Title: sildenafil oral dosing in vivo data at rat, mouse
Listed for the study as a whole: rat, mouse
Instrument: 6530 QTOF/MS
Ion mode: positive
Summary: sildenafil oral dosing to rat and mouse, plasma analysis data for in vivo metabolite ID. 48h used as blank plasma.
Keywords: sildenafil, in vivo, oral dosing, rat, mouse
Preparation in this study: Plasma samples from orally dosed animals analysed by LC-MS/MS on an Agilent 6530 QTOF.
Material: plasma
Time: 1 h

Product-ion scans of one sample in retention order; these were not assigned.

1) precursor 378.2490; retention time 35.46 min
111.0080  100 / 111.0765  5 / 123.0730  5 / 129.0174  83 / 130.0209  8
139.0023  42

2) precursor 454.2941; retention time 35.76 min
101.0669  43 / 109.1011  49 / 115.0696  44 / 119.0822  40 / 123.1209  42
131.0802  39 / 135.1121  50 / 139.1094  58 / 149.0197  45 / 153.0701  47
153.1350  49 / 156.0939  40 / 161.1305  45 / 167.1066  45 / 179.1050  48
189.0611  49 / 216.1669  46 / 282.2781  95 / 313.2705  100 / 321.1981  40
378.2937  54 / 388.6809  42

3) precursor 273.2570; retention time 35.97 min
103.0471  38 / 105.0231  37 / 105.0684  81 / 111.0450  75 / 111.0784  83
115.0621  56 / 115.0960  42 / 116.0615  49 / 131.0934  65 / 132.0165  53
141.0669  38 / 142.0703  100 / 157.1001  78 / 160.1224  36 / 172.9544  63
181.0976  90 / 183.1114  62 / 188.0648  39 / 197.1308  57 / 209.0905  58
212.1497  60 / 225.1298  63

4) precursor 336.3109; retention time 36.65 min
100.0746  35 / 105.0677  20 / 107.0837  66 / 108.0782  24 / 109.0968  100
109.1321  27 / 119.0406  29 / 119.0833  18 / 120.0840  41 / 121.1013  64
125.0643  21 / 127.1097  23 / 135.1186  24 / 139.0064  37 / 142.0443  17
143.0802  32 / 145.1042  25 / 156.0825  22 / 159.1215  27 / 163.0644  38
279.2234  22 / 324.2129  24

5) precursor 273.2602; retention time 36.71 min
100.0698  22 / 103.0734  22 / 105.0724  55 / 109.0682  72 / 109.1027  42
110.1051  76 / 111.0462  23 / 120.0737  39 / 121.0983  31 / 123.0779  60
142.0750  53 / 147.0675  29 / 147.9730  22 / 156.0936  25 / 162.1257  23
169.0920  21 / 172.9551  31 / 176.0768  35 / 197.1268  100 / 213.1365  26
222.0788  26 / 225.1269  51

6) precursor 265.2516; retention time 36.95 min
100.9496  5 / 100.9926  9 / 101.0746  14 / 104.1066  61 / 105.0769  6
105.1107  10 / 107.1148  5 / 109.0993  10 / 109.9523  7 / 112.9916  35
118.9206  100 / 119.0212  10 / 125.0022  54 / 131.0829  9 / 133.0398  5
135.9222  19 / 135.9535  5 / 136.9321  27 / 139.0486  6 / 162.9448  27
163.9540  26 / 209.0273  5

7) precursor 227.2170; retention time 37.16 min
101.9676  17 / 103.1170  18 / 104.0575  26 / 105.0663  81 / 107.0503  58
107.1017  15 / 110.9460  21 / 112.0715  18 / 114.0271  15 / 114.0536  17
115.0325  16 / 118.9188  15 / 121.1092  18 / 123.0736  100 / 126.0503  22
126.0700  18 / 127.0337  40 / 137.0885  43 / 159.0681  44 / 159.1145  25
168.0531  40 / 207.2315  15

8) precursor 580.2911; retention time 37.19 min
104.1072  100 / 162.9466  55 / 184.0787  8 / 192.9591  5 / 236.9850  6
255.2315  11 / 283.2631  11 / 295.1927  8 / 311.2867  4 / 419.1864  9
431.1853  6 / 478.2583  5

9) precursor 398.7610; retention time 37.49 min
105.0735  15 / 107.0119  20 / 107.0923  15 / 110.9784  22 / 111.0460  22
119.0130  12 / 121.0990  26 / 123.0431  15 / 124.9984  30 / 133.0352  24
135.1244  12 / 147.1105  22 / 149.0598  13 / 162.9509  48 / 163.0090  20
198.0942  14 / 283.2604  23 / 295.1910  34 / 296.1812  12 / 319.1975  100
320.1888  20 / 321.2030  27

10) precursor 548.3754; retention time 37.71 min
104.1070  34 / 125.0030  16 / 184.0721  100 / 185.0781  10

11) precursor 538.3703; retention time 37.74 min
104.1069  88 / 125.0006  10 / 162.9675  4 / 166.0582  5 / 184.0729  100
184.1615  5 / 185.0794  6 / 222.9936  26 / 223.0515  5 / 228.0312  6
246.0481  36 / 284.0531  6 / 345.1747  10 / 404.3102  9 / 405.1988  40
406.2024  7 / 417.1962  11 / 464.2694  8

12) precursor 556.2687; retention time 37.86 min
104.1082  100 / 105.0612  21 / 134.0193  19 / 135.1160  18 / 161.0919  18
196.9767  38 / 222.9914  84 / 225.0063  22 / 232.0209  24 / 240.9629  22
244.0020  25 / 262.0123  92 / 263.0188  21 / 264.0176  35 / 282.0648  28
300.0329  29 / 319.8831  25 / 345.1697  33 / 405.1867  72 / 406.2039  23
417.2049  18 / 418.1962  27
